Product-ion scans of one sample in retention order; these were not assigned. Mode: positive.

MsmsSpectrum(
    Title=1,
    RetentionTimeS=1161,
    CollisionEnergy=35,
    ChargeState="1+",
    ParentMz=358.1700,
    mzs=np.array([342.7694, 325.0401, 306.7745, 302.1032, 297.0232, 296.2603, 294.2538, 288.9454, 272.0886, 271.1731, 260.1651, 258.9836, 258.0945, 197.9974, 180.0855, 162.9239, 145.0140, 127.0332]),
    intensities=np.array([999, 965, 188, 41, 118, 111, 162, 275, 84, 48, 45, 100, 75, 44, 112, 57, 39, 96])
)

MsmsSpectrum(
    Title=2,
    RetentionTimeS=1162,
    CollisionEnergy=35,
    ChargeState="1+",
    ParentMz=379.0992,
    mzs=np.array([369.7404, 361.2321, 351.2558, 335.1954, 332.8910, 332.1196, 317.0120, 289.1053, 277.1237, 276.0458, 262.9112, 255.0471, 247.1074, 235.1417, 230.9279, 230.0884, 204.9271, 180.9815]),
    intensities=np.array([256, 999, 216, 301, 896, 362, 384, 824, 695, 318, 193, 257, 485, 258, 210, 364, 211, 191])
)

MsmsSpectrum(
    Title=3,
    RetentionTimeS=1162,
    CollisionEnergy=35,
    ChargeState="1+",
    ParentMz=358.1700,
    mzs=np.array([340.7008, 339.9135, 338.7834, 294.8676, 258.8502, 257.8488, 240.9877, 208.8328, 163.0934, 149.9840, 114.9391]),
    intensities=np.array([483, 130, 21, 999, 275, 33, 24, 120, 22, 27, 50])
)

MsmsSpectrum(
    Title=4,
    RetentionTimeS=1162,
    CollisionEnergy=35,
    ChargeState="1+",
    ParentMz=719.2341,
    mzs=np.array([681.8712, 621.5748, 615.0319, 591.1453, 587.3419, 585.0627, 572.9791, 511.0397, 395.2462]),
    intensities=np.array([999, 228, 447, 159, 565, 709, 141, 149, 118])
)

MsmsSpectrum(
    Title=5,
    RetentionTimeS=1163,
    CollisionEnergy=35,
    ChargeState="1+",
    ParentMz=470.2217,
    mzs=np.array([451.2164, 424.1178, 378.1536, 360.0099, 335.8851, 322.1578, 276.0716]),
    intensities=np.array([22, 999, 139, 44, 41, 22, 92])
)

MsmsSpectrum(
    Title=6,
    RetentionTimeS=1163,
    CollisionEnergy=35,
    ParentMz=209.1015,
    mzs=np.array([200.1078, 192.9346, 192.2292, 191.0800, 181.0910, 178.8830, 168.0599, 167.1770, 165.1835, 162.9192, 153.1021, 151.1004, 149.0175, 146.9618, 144.8831, 140.9524, 120.9577]),
    intensities=np.array([86, 117, 47, 699, 209, 43, 115, 73, 77, 999, 37, 25, 43, 78, 110, 25, 27])
)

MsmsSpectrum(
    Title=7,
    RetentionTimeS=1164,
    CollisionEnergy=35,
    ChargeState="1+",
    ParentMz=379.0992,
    mzs=np.array([361.2535, 360.2495, 334.1112, 333.0452, 322.8538, 318.9666, 312.1582, 306.7264, 297.1195, 291.1688, 288.8439, 288.0309, 277.0797, 257.2702, 248.9247, 230.9917, 216.1986, 181.0394]),
    intensities=np.array([999, 567, 280, 970, 335, 280, 272, 174, 172, 410, 963, 230, 523, 174, 229, 371, 209, 478])
)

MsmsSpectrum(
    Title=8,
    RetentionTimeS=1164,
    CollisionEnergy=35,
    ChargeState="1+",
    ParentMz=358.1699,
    mzs=np.array([340.6594, 339.8380, 295.0972, 294.3661, 258.9218, 258.0989, 240.9232, 226.0951, 208.9119, 178.8873, 162.8293, 150.1014, 114.9749]),
    intensities=np.array([600, 130, 999, 272, 324, 105, 24, 30, 126, 34, 27, 25, 87])
)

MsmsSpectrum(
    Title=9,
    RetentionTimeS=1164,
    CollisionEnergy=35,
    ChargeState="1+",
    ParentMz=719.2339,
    mzs=np.array([701.6016, 700.4721, 651.4029, 643.0961, 621.1935, 584.9548, 553.0460, 538.8168, 466.9865, 455.1422, 396.3519, 395.2295, 385.2265, 378.3443, 337.1879, 245.0297]),
    intensities=np.array([193, 261, 711, 528, 280, 706, 601, 999, 306, 114, 339, 170, 183, 126, 295, 280])
)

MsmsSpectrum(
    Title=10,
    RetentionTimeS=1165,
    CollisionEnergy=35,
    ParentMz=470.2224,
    mzs=np.array([452.0153, 424.0446, 378.1640, 335.9477, 333.9937, 322.0974, 276.0993]),
    intensities=np.array([20, 999, 190, 31, 21, 36, 132])
)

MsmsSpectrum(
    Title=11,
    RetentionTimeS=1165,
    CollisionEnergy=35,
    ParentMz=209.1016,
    mzs=np.array([199.9889, 193.0236, 192.0007, 190.9955, 188.8173, 181.1341, 179.2323, 168.0117, 167.0390, 165.0118, 162.8752, 152.9015, 149.1034, 145.0773, 139.1643, 104.9943, 98.9559, 96.9512]),
    intensities=np.array([61, 37, 36, 586, 26, 143, 27, 98, 88, 112, 999, 45, 27, 55, 53, 33, 41, 22])
)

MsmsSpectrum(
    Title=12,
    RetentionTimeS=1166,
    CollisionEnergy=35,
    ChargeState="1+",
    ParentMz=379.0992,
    mzs=np.array([369.8656, 368.7972, 361.1415, 360.3075, 348.0343, 346.8114, 334.2402, 333.1634, 319.0479, 311.7056, 300.0971, 291.0146, 288.8323, 265.1061, 250.8365, 247.1797, 182.1795, 180.8497]),
    intensities=np.array([113, 134, 503, 335, 233, 169, 128, 999, 270, 271, 157, 304, 257, 140, 122, 226, 113, 481])
)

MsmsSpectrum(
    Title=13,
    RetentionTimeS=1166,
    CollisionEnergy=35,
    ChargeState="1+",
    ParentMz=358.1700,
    mzs=np.array([339.7111, 339.0764, 294.8765, 258.8764, 257.9578, 226.0935, 208.7985, 178.8401, 114.8529]),
    intensities=np.array([40, 24, 999, 316, 59, 33, 126, 26, 57])
)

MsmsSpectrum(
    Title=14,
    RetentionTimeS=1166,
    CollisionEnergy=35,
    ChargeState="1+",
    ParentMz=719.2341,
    mzs=np.array([682.6908, 654.9498, 616.8434, 615.4293, 607.1454, 585.1796, 553.2349, 549.5226, 395.0024, 377.0894, 287.0433]),
    intensities=np.array([344, 614, 383, 450, 430, 999, 222, 116, 365, 240, 680])
)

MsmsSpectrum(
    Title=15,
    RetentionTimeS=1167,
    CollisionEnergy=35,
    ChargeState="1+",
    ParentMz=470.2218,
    mzs=np.array([424.1068, 378.0809, 366.0247, 359.9195, 336.0603, 322.1170, 275.9465]),
    intensities=np.array([999, 284, 23, 38, 27, 76, 88])
)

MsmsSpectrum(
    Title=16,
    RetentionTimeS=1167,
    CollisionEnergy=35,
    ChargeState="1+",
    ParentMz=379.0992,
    mzs=np.array([363.1648, 362.3903, 351.1557, 345.0979, 337.0549, 335.0719, 334.1107, 320.9392, 319.1187, 290.9474, 290.0172, 289.1664, 276.3163, 260.8583, 248.9981, 247.1412, 219.0403, 201.1086]),
    intensities=np.array([999, 318, 107, 184, 46, 84, 116, 170, 384, 148, 127, 114, 108, 83, 119, 64, 188, 230])
)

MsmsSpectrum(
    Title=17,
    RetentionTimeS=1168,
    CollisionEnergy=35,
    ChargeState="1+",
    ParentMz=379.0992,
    mzs=np.array([373.0002, 361.2027, 359.9590, 349.0512, 343.2006, 341.8858, 336.8132, 333.2585, 318.9037, 317.0833, 313.0667, 291.2179, 289.7582, 289.0947, 288.1943, 276.9901, 247.0724, 180.9563]),
    intensities=np.array([135, 999, 223, 171, 149, 242, 174, 487, 229, 235, 389, 221, 150, 454, 299, 218, 453, 283])
)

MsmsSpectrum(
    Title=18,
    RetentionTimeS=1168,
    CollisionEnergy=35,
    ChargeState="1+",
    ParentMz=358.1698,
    mzs=np.array([339.3945, 294.9384, 294.2312, 276.7398, 258.8302, 258.0423, 240.8301, 226.1695, 208.8674, 178.9104, 162.8614, 150.0547, 114.9051]),
    intensities=np.array([54, 999, 173, 42, 287, 67, 26, 22, 122, 22, 20, 22, 71])
)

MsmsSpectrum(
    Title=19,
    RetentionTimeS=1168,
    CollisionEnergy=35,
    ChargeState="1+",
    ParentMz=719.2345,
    mzs=np.array([701.4451, 644.1784, 614.8940, 584.0473, 528.9306, 496.9718, 469.0313, 465.1559, 438.8065, 424.9146, 365.4061, 293.2444]),
    intensities=np.array([999, 295, 159, 546, 65, 314, 348, 368, 202, 120, 267, 278])
)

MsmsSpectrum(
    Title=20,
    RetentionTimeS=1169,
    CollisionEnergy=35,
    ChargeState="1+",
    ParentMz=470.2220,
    mzs=np.array([426.2730, 424.1363, 388.1017, 380.2162, 378.1705, 360.1252, 335.6955, 322.1029, 276.0775]),
    intensities=np.array([25, 999, 52, 25, 171, 50, 103, 40, 52])
)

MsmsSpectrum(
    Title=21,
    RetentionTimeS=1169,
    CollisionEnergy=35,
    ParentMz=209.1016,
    mzs=np.array([200.0178, 194.0973, 193.0902, 191.0107, 181.0226, 177.1315, 173.0885, 167.9942, 164.9828, 162.8849, 153.1134, 150.8934, 149.0753, 145.0414, 139.0106, 109.0422]),
    intensities=np.array([81, 23, 40, 572, 134, 31, 26, 99, 65, 999, 32, 43, 34, 64, 21, 21])
)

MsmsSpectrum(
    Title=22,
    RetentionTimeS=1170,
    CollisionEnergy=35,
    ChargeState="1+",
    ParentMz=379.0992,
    mzs=np.array([361.1629, 333.0616, 331.3368, 323.1712, 320.1935, 317.2333, 314.8544, 301.0953, 289.0698, 277.0299, 273.2871, 263.9892, 249.0259, 246.9793, 245.2226, 239.2100, 231.0479, 181.1592]),
    intensities=np.array([999, 828, 110, 120, 334, 266, 350, 293, 398, 356, 132, 138, 245, 112, 137, 116, 152, 290])
)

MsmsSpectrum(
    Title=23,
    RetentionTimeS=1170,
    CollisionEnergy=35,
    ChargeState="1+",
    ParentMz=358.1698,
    mzs=np.array([314.3535, 295.0574, 294.3082, 258.9386, 258.2663, 226.0548, 208.7719, 162.9937, 150.0247, 114.9879]),
    intensities=np.array([22, 999, 250, 359, 115, 31, 144, 26, 35, 82])
)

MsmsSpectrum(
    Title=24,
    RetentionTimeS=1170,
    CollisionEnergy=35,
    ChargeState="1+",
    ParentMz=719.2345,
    mzs=np.array([701.3326, 700.2874, 683.1854, 635.0867, 629.2947, 615.2661, 585.1817, 558.1876, 537.2831, 511.2092, 395.3495, 360.9875]),
    intensities=np.array([999, 304, 827, 395, 530, 139, 845, 878, 139, 139, 386, 90])
)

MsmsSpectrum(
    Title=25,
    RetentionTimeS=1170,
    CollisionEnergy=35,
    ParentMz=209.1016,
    mzs=np.array([199.9708, 192.9371, 191.0094, 180.9575, 179.0009, 176.9218, 172.9934, 168.0464, 167.0368, 165.0526, 162.8717, 152.9032, 149.0556, 146.8978, 144.9805, 139.1826, 123.0827]),
    intensities=np.array([154, 124, 612, 272, 28, 31, 25, 138, 69, 69, 999, 69, 69, 25, 109, 24, 24])
)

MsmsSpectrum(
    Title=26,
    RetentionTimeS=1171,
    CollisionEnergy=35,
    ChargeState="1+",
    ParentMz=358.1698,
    mzs=np.array([342.7291, 341.3522, 337.3530, 324.9883, 324.1970, 313.9922, 296.8513, 295.7396, 294.3682, 289.2162, 272.2000, 271.1315, 260.2812, 259.1689, 258.2514, 197.9796, 163.0120, 127.0214]),
    intensities=np.array([969, 166, 22, 999, 273, 37, 155, 63, 92, 68, 54, 94, 33, 36, 41, 79, 38, 59])
)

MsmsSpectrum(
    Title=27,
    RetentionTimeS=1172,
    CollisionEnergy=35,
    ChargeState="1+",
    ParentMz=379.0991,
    mzs=np.array([361.2138, 360.3024, 334.2712, 333.1854, 332.1411, 331.0323, 315.2355, 288.9474, 288.2317, 264.9525, 255.1018, 247.1577, 246.1232, 230.8779, 229.8129, 209.9609, 196.0065, 181.0632]),
    intensities=np.array([924, 481, 295, 999, 405, 280, 207, 438, 213, 693, 471, 742, 285, 494, 206, 192, 243, 599])
)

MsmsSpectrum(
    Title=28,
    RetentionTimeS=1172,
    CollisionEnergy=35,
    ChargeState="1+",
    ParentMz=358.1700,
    mzs=np.array([294.9371, 294.2731, 293.1530, 258.8495, 258.2343, 241.0626, 226.0841, 208.8080, 150.0397, 132.8335, 114.9697]),
    intensities=np.array([999, 179, 25, 274, 114, 29, 47, 165, 39, 22, 68])
)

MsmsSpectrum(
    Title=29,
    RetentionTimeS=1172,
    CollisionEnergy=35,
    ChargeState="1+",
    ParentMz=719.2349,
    mzs=np.array([700.9597, 682.3483, 664.9407, 590.1150, 587.2458, 585.1195, 583.1653, 548.0699, 453.0524, 395.2901, 379.3963]),
    intensities=np.array([161, 244, 189, 265, 648, 520, 308, 635, 537, 109, 999])
)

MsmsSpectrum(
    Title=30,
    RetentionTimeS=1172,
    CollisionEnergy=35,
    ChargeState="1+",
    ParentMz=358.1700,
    mzs=np.array([342.9103, 342.0064, 341.3504, 324.9337, 324.2228, 314.2236, 307.0069, 297.1117, 296.1429, 294.2162, 288.9135, 276.7473, 271.2541, 259.0385, 197.9702, 180.1041, 162.9095, 144.9743]),
    intensities=np.array([785, 128, 172, 999, 199, 57, 107, 59, 58, 60, 165, 86, 84, 80, 86, 82, 43, 43])
)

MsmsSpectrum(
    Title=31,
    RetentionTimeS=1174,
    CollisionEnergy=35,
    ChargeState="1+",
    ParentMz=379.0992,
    mzs=np.array([361.0312, 360.0785, 349.1160, 334.2361, 333.1073, 332.1687, 319.1760, 316.9582, 314.7551, 301.2413, 289.2231, 287.9070, 277.1724, 275.0284, 247.2137, 243.0092, 230.9991, 180.9341]),
    intensities=np.array([999, 489, 340, 330, 511, 376, 406, 208, 213, 197, 516, 172, 246, 249, 293, 165, 178, 194])
)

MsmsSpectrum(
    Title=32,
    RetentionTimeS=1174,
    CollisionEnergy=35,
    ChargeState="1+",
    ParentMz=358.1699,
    mzs=np.array([340.7827, 339.8929, 295.0279, 294.1811, 258.9476, 258.1940, 240.9792, 225.9426, 208.7570, 162.8768, 150.0811, 114.9209]),
    intensities=np.array([545, 181, 999, 213, 268, 124, 27, 26, 112, 28, 52, 64])
)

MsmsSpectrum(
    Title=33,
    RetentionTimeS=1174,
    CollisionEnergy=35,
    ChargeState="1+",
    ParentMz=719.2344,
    mzs=np.array([673.1068, 613.1829, 599.0534, 584.0407, 511.2335, 451.3518, 421.1733, 311.3822, 210.8034]),
    intensities=np.array([140, 999, 183, 239, 168, 159, 327, 608, 183])
)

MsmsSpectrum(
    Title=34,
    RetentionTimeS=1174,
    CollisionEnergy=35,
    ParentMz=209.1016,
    mzs=np.array([200.0271, 192.8808, 190.9603, 185.9363, 181.0805, 179.0680, 172.9032, 167.9249, 167.0847, 164.8913, 163.9398, 162.9408, 150.9566, 149.1015, 144.9456, 134.9781, 110.8761]),
    intensities=np.array([156, 172, 603, 29, 116, 22, 28, 78, 76, 105, 23, 999, 31, 34, 98, 39, 21])
)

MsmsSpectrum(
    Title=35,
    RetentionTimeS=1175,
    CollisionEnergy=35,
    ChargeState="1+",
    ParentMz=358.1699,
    mzs=np.array([342.7230, 324.9382, 324.3337, 307.0104, 297.1364, 296.0541, 295.2448, 294.0520, 288.8127, 276.7340, 275.8716, 271.9790, 258.8031, 198.0322, 179.9760, 163.0292, 145.0594, 126.9457]),
    intensities=np.array([999, 968, 367, 155, 75, 83, 31, 44, 244, 39, 33, 29, 63, 40, 75, 44, 55, 41])
)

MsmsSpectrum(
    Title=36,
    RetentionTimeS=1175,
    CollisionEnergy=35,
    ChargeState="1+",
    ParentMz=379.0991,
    mzs=np.array([369.7570, 361.2134, 360.2643, 337.1240, 335.2130, 333.3028, 324.6754, 319.1453, 312.9085, 307.0087, 298.7739, 298.1679, 262.8451, 261.8444, 257.2249, 248.9556, 242.9384, 181.0521]),
    intensities=np.array([89, 999, 365, 90, 174, 83, 85, 200, 289, 119, 70, 168, 117, 115, 88, 223, 194, 454])
)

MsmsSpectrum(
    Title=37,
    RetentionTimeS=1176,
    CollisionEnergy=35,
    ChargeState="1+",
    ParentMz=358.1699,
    mzs=np.array([340.7492, 339.8074, 294.8958, 258.7245, 258.0270, 240.8302, 226.0635, 208.9743, 178.9105, 162.9841, 149.9577, 114.9300]),
    intensities=np.array([536, 115, 999, 341, 34, 23, 28, 99, 26, 22, 26, 64])
)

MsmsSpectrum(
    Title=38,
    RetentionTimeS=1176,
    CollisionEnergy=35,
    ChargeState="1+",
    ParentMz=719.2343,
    mzs=np.array([655.0626, 652.1561, 629.1434, 585.2742, 553.3851, 547.7317, 539.0755, 537.0166, 395.0894, 313.1854]),
    intensities=np.array([358, 999, 120, 459, 212, 313, 120, 422, 300, 143])
)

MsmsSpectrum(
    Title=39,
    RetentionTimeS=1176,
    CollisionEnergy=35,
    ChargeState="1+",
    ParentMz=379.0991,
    mzs=np.array([363.1073, 344.7003, 337.0297, 336.2285, 335.1076, 334.1229, 332.9436, 321.0867, 319.1221, 293.2973, 291.0968, 290.2310, 289.2180, 261.1317, 249.0581, 247.0389, 219.0042, 201.0784]),
    intensities=np.array([999, 50, 98, 38, 84, 60, 40, 99, 204, 44, 295, 95, 148, 35, 91, 66, 210, 296])
)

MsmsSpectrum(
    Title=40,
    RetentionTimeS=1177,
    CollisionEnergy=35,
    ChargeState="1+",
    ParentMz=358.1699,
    mzs=np.array([342.7409, 341.4030, 324.9222, 324.1414, 316.1518, 306.7893, 297.0565, 296.1683, 288.9349, 260.2759, 259.0108, 258.0819, 197.8952, 180.1427, 162.8635, 145.0108, 126.9925]),
    intensities=np.array([741, 186, 999, 175, 22, 139, 53, 49, 197, 23, 37, 25, 43, 51, 35, 41, 30])
)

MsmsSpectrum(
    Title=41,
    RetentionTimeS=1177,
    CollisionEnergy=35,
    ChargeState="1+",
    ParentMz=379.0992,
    mzs=np.array([369.8778, 361.1205, 360.2703, 349.3246, 342.6584, 333.0016, 319.0849, 296.0966, 295.2809, 289.2177, 275.0208, 271.1072, 262.9818, 247.1805, 246.1834, 198.1378, 181.1169, 146.0579]),
    intensities=np.array([247, 745, 133, 163, 231, 999, 229, 148, 293, 793, 264, 182, 265, 329, 117, 165, 627, 179])
)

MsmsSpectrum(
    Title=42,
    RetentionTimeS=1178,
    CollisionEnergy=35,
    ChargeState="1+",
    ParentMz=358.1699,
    mzs=np.array([339.6678, 338.6725, 295.0437, 258.8465, 258.1269, 240.9440, 226.0515, 208.9101, 178.8142, 162.8802, 150.0490, 127.0647, 114.9923]),
    intensities=np.array([48, 23, 999, 377, 111, 46, 38, 164, 47, 23, 24, 21, 89])
)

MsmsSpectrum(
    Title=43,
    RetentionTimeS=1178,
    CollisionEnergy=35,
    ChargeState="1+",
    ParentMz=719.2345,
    mzs=np.array([585.1164, 554.9788, 541.2762, 450.9678, 436.1913, 421.2859, 392.4221, 318.2233]),
    intensities=np.array([999, 226, 263, 127, 125, 232, 422, 603])
)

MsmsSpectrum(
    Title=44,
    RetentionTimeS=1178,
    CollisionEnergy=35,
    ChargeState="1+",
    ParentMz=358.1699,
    mzs=np.array([342.9576, 342.2634, 324.9217, 324.2870, 323.6571, 307.0022, 297.1184, 294.2431, 289.0804, 288.1331, 276.9088, 258.9813, 258.1692, 197.9846, 179.9911, 163.0318, 144.9859, 127.0943]),
    intensities=np.array([661, 57, 999, 178, 43, 85, 53, 25, 116, 28, 29, 31, 25, 60, 43, 37, 35, 34])
)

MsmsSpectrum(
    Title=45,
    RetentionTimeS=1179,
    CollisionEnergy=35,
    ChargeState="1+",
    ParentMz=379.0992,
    mzs=np.array([363.0021, 353.0786, 351.0280, 344.9442, 335.1922, 334.3514, 320.7468, 319.1160, 309.0573, 303.6797, 294.1806, 291.0675, 248.8764, 247.1060, 232.8729, 219.0067, 208.7990, 201.0267]),
    intensities=np.array([999, 62, 53, 320, 215, 122, 142, 399, 69, 42, 46, 192, 160, 200, 85, 442, 51, 497])
)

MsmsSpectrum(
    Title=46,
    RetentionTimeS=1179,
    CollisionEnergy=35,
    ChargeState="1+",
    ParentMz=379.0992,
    mzs=np.array([369.9548, 364.0620, 361.1203, 356.0359, 334.2146, 333.0634, 332.0850, 322.9326, 321.1457, 315.1997, 300.9727, 298.1975, 288.9003, 276.8963, 248.9917, 243.1924, 230.9473, 181.0055]),
    intensities=np.array([216, 122, 734, 118, 277, 420, 155, 150, 129, 139, 126, 192, 999, 396, 180, 146, 123, 171])
)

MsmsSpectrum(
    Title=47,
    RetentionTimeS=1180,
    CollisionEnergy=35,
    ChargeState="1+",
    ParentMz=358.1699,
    mzs=np.array([295.0159, 294.3456, 276.9368, 258.8143, 257.7576, 240.7911, 226.0203, 208.7968, 162.9654, 150.0410, 115.0108]),
    intensities=np.array([999, 342, 27, 354, 34, 32, 48, 174, 23, 32, 92])
)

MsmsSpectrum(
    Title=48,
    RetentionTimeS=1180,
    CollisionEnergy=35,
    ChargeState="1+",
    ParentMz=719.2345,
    mzs=np.array([672.9315, 603.8297, 599.0204, 585.1113, 496.7039]),
    intensities=np.array([962, 556, 989, 840, 999])
)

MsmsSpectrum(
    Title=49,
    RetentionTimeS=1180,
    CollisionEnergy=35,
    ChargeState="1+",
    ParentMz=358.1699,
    mzs=np.array([342.7441, 340.7410, 324.8754, 324.0793, 314.1968, 306.8445, 297.0220, 296.1457, 288.8910, 276.8448, 271.9548, 270.9959, 259.0818, 258.2898, 198.0252, 180.0443, 162.9547, 127.0191]),
    intensities=np.array([999, 37, 989, 172, 38, 144, 68, 69, 206, 45, 25, 29, 38, 35, 77, 66, 66, 48])
)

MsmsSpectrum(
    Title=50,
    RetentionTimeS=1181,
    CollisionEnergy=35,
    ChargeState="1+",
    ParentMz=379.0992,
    mzs=np.array([363.6982, 362.9874, 350.1051, 345.0878, 337.1353, 335.0594, 334.3234, 320.9496, 319.1443, 313.2578, 290.9597, 288.7859, 263.1912, 249.1749, 246.9992, 219.0337, 201.0436, 181.0435]),
    intensities=np.array([41, 999, 89, 148, 66, 71, 38, 113, 226, 56, 158, 61, 38, 40, 94, 285, 294, 37])
)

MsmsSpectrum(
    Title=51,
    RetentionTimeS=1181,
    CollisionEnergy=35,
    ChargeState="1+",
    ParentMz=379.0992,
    mzs=np.array([360.9385, 360.2453, 343.1888, 335.3583, 332.9871, 322.7351, 319.2570, 313.0414, 306.8845, 288.9982, 282.1440, 277.0748, 276.1108, 271.7001, 247.0932, 231.1249, 195.1087, 181.0913]),
    intensities=np.array([614, 363, 131, 209, 375, 294, 400, 118, 197, 999, 169, 139, 160, 181, 207, 218, 130, 144])
)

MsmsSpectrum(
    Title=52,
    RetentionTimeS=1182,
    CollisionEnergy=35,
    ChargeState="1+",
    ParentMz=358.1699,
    mzs=np.array([340.6903, 339.9820, 339.3310, 294.8804, 258.8762, 258.1151, 226.2654, 208.9365, 150.0732, 114.9889]),
    intensities=np.array([544, 38, 47, 999, 251, 49, 21, 103, 21, 54])
)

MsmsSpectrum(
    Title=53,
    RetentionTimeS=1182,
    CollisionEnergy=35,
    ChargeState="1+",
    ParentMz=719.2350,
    mzs=np.array([701.1971, 585.0503, 583.0066, 559.0405, 527.2016, 470.9744, 395.1536, 261.1967]),
    intensities=np.array([154, 853, 295, 174, 520, 236, 999, 164])
)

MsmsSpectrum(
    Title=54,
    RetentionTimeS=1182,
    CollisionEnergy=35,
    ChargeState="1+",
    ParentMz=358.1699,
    mzs=np.array([342.8007, 342.0869, 341.3478, 324.8166, 314.0740, 307.0648, 297.0842, 295.9604, 294.1682, 288.7806, 276.7682, 272.0750, 271.0024, 259.1056, 198.1915, 180.0628, 145.0566, 127.0481]),
    intensities=np.array([611, 123, 139, 999, 49, 67, 73, 55, 60, 161, 54, 40, 31, 32, 56, 32, 33, 31])
)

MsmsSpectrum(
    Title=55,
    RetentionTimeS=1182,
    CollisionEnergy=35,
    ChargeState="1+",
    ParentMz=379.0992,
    mzs=np.array([362.9862, 351.0782, 345.1019, 335.1748, 324.0746, 320.9116, 319.2345, 317.1548, 309.1231, 291.0519, 276.8327, 261.2034, 248.8106, 247.2496, 242.7525, 233.1282, 218.9961, 200.9043]),
    intensities=np.array([999, 93, 125, 92, 37, 153, 305, 42, 48, 165, 34, 69, 124, 83, 56, 43, 439, 223])
)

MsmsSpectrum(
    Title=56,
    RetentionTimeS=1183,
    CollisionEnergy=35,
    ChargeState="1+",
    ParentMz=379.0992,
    mzs=np.array([363.3017, 361.1091, 360.0053, 342.2508, 335.1719, 333.1372, 331.9131, 319.0296, 315.1403, 289.1261, 277.0425, 276.1420, 263.1909, 247.1047, 231.1656, 219.0444, 202.2205, 180.8970]),
    intensities=np.array([420, 999, 323, 174, 230, 938, 439, 571, 549, 557, 202, 258, 279, 526, 321, 259, 189, 762])
)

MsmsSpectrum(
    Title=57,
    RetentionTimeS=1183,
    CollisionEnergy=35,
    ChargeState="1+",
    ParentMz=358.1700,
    mzs=np.array([340.7370, 339.9718, 339.3517, 294.9270, 294.2801, 258.8714, 258.1741, 226.0136, 208.8412, 178.8468, 163.0720, 150.1182, 114.9439]),
    intensities=np.array([609, 69, 59, 999, 170, 316, 58, 31, 148, 39, 28, 25, 69])
)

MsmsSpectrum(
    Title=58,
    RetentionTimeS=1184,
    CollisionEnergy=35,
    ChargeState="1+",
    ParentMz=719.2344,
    mzs=np.array([701.5276, 659.1796, 585.1398, 539.0615, 511.0552, 477.2037, 395.0276, 366.0471]),
    intensities=np.array([234, 512, 999, 97, 160, 118, 221, 108])
)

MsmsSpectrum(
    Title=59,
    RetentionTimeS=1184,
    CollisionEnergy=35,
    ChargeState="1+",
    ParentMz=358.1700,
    mzs=np.array([343.0697, 324.9477, 324.3439, 323.3027, 315.2185, 314.0671, 306.9259, 306.0197, 296.9441, 295.9877, 294.8781, 294.1715, 288.9516, 198.0096, 180.0884, 162.9439, 144.9130, 127.0312]),
    intensities=np.array([694, 999, 407, 54, 29, 37, 156, 42, 57, 79, 28, 56, 261, 51, 85, 50, 36, 50])
)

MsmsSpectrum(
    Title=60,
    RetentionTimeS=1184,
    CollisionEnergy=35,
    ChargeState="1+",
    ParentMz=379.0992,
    mzs=np.array([363.0616, 344.9095, 336.9429, 335.2365, 334.1074, 321.1342, 319.0904, 291.2149, 289.0740, 278.0035, 275.1844, 261.0090, 248.8808, 246.8811, 233.9798, 218.9861, 201.0286, 187.1048]),
    intensities=np.array([999, 140, 45, 169, 51, 200, 322, 191, 66, 47, 46, 31, 53, 73, 34, 428, 332, 39])
)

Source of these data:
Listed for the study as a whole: Petroselinum crispum, blank sample
Instrument: LTQ-FT (Thermo Fisher Scientific)
Sample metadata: treatment: cultivation shelf grown; cultivar: Paramount; tissue: shoot
Dataset: LC-MS analysis of parsley
Repository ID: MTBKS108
